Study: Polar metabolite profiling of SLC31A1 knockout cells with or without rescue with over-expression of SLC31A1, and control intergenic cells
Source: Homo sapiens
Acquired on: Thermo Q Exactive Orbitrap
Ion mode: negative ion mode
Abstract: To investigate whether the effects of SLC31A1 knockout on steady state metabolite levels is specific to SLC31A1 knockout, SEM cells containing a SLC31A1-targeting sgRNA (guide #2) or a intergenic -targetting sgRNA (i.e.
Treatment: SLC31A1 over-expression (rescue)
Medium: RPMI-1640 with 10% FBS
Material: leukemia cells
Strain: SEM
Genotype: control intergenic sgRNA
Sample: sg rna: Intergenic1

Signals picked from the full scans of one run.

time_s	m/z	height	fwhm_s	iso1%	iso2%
533	304.036	3.9e5	8	-	-
533	323.063	3.8e5	8	-	-
533	252.073	3.7e5	8	-	-
533	289.038	3.6e5	5	-	-
533	413.014	3.6e5	3	-	-
533	276.017	3.5e5	5	-	-
533	291.073	3.4e5	3	-	-
533	185.004	3.3e5	11	-	-
533	281.997	3.1e5	3	-	-
534	379.070	2.3e6	8	-	-
534	293.176	2.3e6	17	24	-
534	306.064	7.4e5	6	-	-
534	220.993	6.9e5	5	-	-
534	288.121	3.8e5	6	-	-
534	307.067	3.2e5	6	-	-
535	333.028	3.7e6	6	-	-
535	361.023	3.1e6	6	12	-
535	264.983	2.9e6	6	-	-
535	305.032	2.9e6	6	-	-
535	346.992	2.8e6	5	11	-
535	279.053	2.7e6	3	-	-
535	292.085	2.6e6	4	-	-
535	323.043	2.6e6	6	-	-
535	586.993	1.8e6	5	30	-
535	378.037	1.8e6	5	-	-
535	222.062	1.6e6	4	-	-
535	360.972	1.6e6	5	-	-
535	350.042	1.5e6	5	-	-
535	362.042	1.4e6	10	-	-
535	276.987	1.4e6	21	-	-
535	303.017	1.4e6	4	-	-
535	169.026	1.3e6	8	-	-
535	223.046	1.3e6	7	-	-
535	349.059	1.3e6	5	-	-
535	291.017	1.3e6	5	-	-
535	299.025	1.1e6	5	-	-
535	282.994	1.1e6	7	-	-
535	184.986	1.1e6	5	-	-
535	172.025	9.9e5	16	-	-
535	383.048	9.7e5	9	-	-
535	286.050	9.5e5	3	-	-
535	345.996	9.0e5	5	-	-
535	263.987	9.0e5	5	-	-
535	263.022	8.9e5	3	-	-
535	331.012	8.6e5	5	-	-
535	246.062	8.3e5	8	-	-
535	329.153	8.3e5	8	-	-
535	305.052	8.0e5	5	-	-
535	100.926	8.0e5	16	-	-
535	360.026	8.0e5	6	-	-
535	108.004	7.8e5	17	-	-
535	201.041	7.8e5	17	-	-
535	278.057	7.3e5	5	-	-
535	139.051	7.3e5	8	-	-
535	321.064	6.7e5	5	-	-
535	297.096	6.7e5	5	-	-
535	254.079	6.6e5	8	-	-
535	428.933	6.5e5	19	-	-
535	332.031	6.5e5	7	-	-
535	120.977	6.5e5	14	-	-
535	122.025	6.5e5	188	-	-
535	161.036	6.4e5	60	-	-
535	171.030	6.3e5	11	-	-
535	187.006	6.1e5	6	-	-
535	142.015	6.1e5	14	-	-
535	316.014	6.0e5	6	-	-
535	274.057	5.8e5	9	-	-
535	331.046	5.7e5	8	-	-
535	392.037	5.4e5	8	-	-
535	308.990	5.2e5	5	-	-
535	413.078	5.2e5	6	-	-
535	419.084	4.7e5	3	-	-
535	350.053	4.6e5	3	-	-
535	359.975	4.5e5	5	-	-
535	365.009	4.4e5	3	-	-
535	304.049	4.2e5	3	-	-
535	270.014	4.1e5	6	-	-
535	422.005	3.4e5	10	-	-
535	282.009	3.4e5	3	-	-
535	407.065	3.4e5	5	-	-
535	556.982	3.3e5	5	-	-
535	431.088	3.3e5	11	-	-
535	665.093	3.2e5	6	-	-
536	293.966	2.9e6	7	-	-
536	371.047	7.6e5	6	-	-
536	322.047	6.8e5	5	-	-
536	352.069	4.8e5	4	-	-
536	364.069	4.2e5	8	-	-
536	328.897	3.1e5	5	-	-
536	349.023	3.1e6	6	-	-
536	199.036	3.0e6	6	-	-
536	137.007	2.5e6	8	-	-
536	367.033	2.5e6	6	14	11
536	367.069	2.0e6	14	18	-
536	383.064	1.6e6	10	-	-
536	162.839	1.6e6	14	-	-
536	190.040	1.5e6	14	-	-
536	336.074	1.5e6	6	-	-
536	352.094	1.5e6	4	-	-
536	139.023	1.4e6	10	-	-
536	134.889	1.3e6	8	-	-
536	134.890	1.0e6	6	-	-
536	341.037	1.0e6	8	-	-
536	448.020	1.0e6	6	-	-
536	142.999	1.0e6	13	-	-
536	348.026	9.6e5	5	-	-
536	263.058	8.9e5	5	-	-
536	366.037	8.8e5	5	-	-
536	279.017	8.3e5	6	-	-
536	321.028	7.4e5	6	-	-
536	291.036	6.9e5	8	-	-
536	366.085	6.5e5	4	-	-
536	235.027	6.5e5	4	-	-
536	398.957	6.5e5	5	-	-
536	152.996	5.8e5	14	-	-
536	127.051	5.5e5	10	-	-
536	261.006	5.2e5	5	-	-
536	393.080	4.7e5	5	-	-
536	382.993	4.4e5	5	-	-
536	223.036	4.3e5	3	-	-
536	245.015	4.0e5	6	-	-
536	651.965	3.8e5	8	-	-
536	387.025	3.8e5	5	-	-
536	394.068	3.4e5	6	-	-
536	383.100	3.3e5	4	-	-
536	290.057	3.2e5	5	-	-
536	290.020	3.2e5	6	-	-
537	306.052	1.9e6	5	-	-
537	443.048	1.5e6	5	11	-
537	395.064	1.2e6	6	-	-
537	264.041	1.1e6	14	30	45
537	291.053	8.5e5	10	-	-
537	381.085	7.4e5	17	-	-
538	422.041	2.5e6	7	17	-
538	138.890	1.9e6	35	-	-
538	160.842	1.8e6	13	-	-
538	327.058	1.1e6	6	-	-
538	196.025	1.1e6	11	-	-
538	369.013	1.0e6	13	16	-
538	295.885	1.0e6	21	-	-
538	325.059	8.5e5	10	-	-
538	442.052	8.3e5	5	-	-
538	664.119	8.2e5	13	31	-
538	359.048	8.0e5	5	-	-
538	275.041	6.1e5	13	-	-
538	292.973	5.8e5	7	-	-
538	319.048	5.5e5	4	-	-
538	366.073	4.9e5	10	-	-
538	390.015	4.5e5	5	-	-
538	420.025	4.5e5	6	-	-
538	357.069	4.4e5	6	-	-
538	233.047	4.4e5	5	-	-
538	436.019	4.0e5	5	-	-
538	323.026	3.8e5	5	-	-
538	165.019	3.7e5	6	-	-
538	293.069	3.5e5	5	-	-
539	512.992	3.1e6	10	19	3
539	199.805	1.9e6	11	-	-
539	84.009	1.5e6	14	-	-
539	274.038	1.4e6	8	-	-
539	331.089	1.4e6	10	-	-
539	422.144	1.4e6	6	9	-
539	373.045	9.7e5	8	-	-
539	345.068	8.1e5	6	-	-
539	100.004	6.9e5	10	-	-
539	201.802	6.3e5	8	-	-
539	418.112	5.5e5	5	-	-
539	84.770	4.7e5	8	-	-
539	446.021	4.2e5	13	-	-
539	397.080	3.8e5	6	-	-
539	402.014	3.3e5	6	-	-
539	530.868	3.1e5	10	-	-
539	384.067	3.1e5	8	-	-
541	195.811	3.1e6	11	-	-
541	171.006	3.1e6	10	-	-
541	222.999	1.4e6	7	-	-
541	339.091	6.7e5	6	-	-
541	112.999	5.6e5	21	-	-
541	197.022	5.2e5	8	-	-
541	338.099	5.1e5	5	-	-
541	224.996	4.3e5	5	-	-
541	663.152	3.9e5	12	46	-
541	355.035	3.8e5	6	-	-
542	256.096	5.7e5	10	-	-
543	72.993	1.9e6	29	-	-
543	318.096	1.8e6	7	13	-
543	353.071	1.0e6	8	-	-
543	92.048	8.0e5	13	-	-
543	131.054	5.1e5	6	-	-
544	264.966	1.6e6	10	-	-
544	685.134	3.7e5	16	23	-
544	187.022	7.3e5	10	-	-
544	349.039	5.1e5	12	-	-
545	257.982	2.0e6	42	-	-
546	184.955	1.3e6	10	-	-
546	260.935	9.0e5	15	-	-
546	391.970	5.4e5	6	-	-
546	409.979	3.4e5	10	-	-
546	165.051	3.4e5	10	-	-
547	377.054	6.3e5	8	10	-
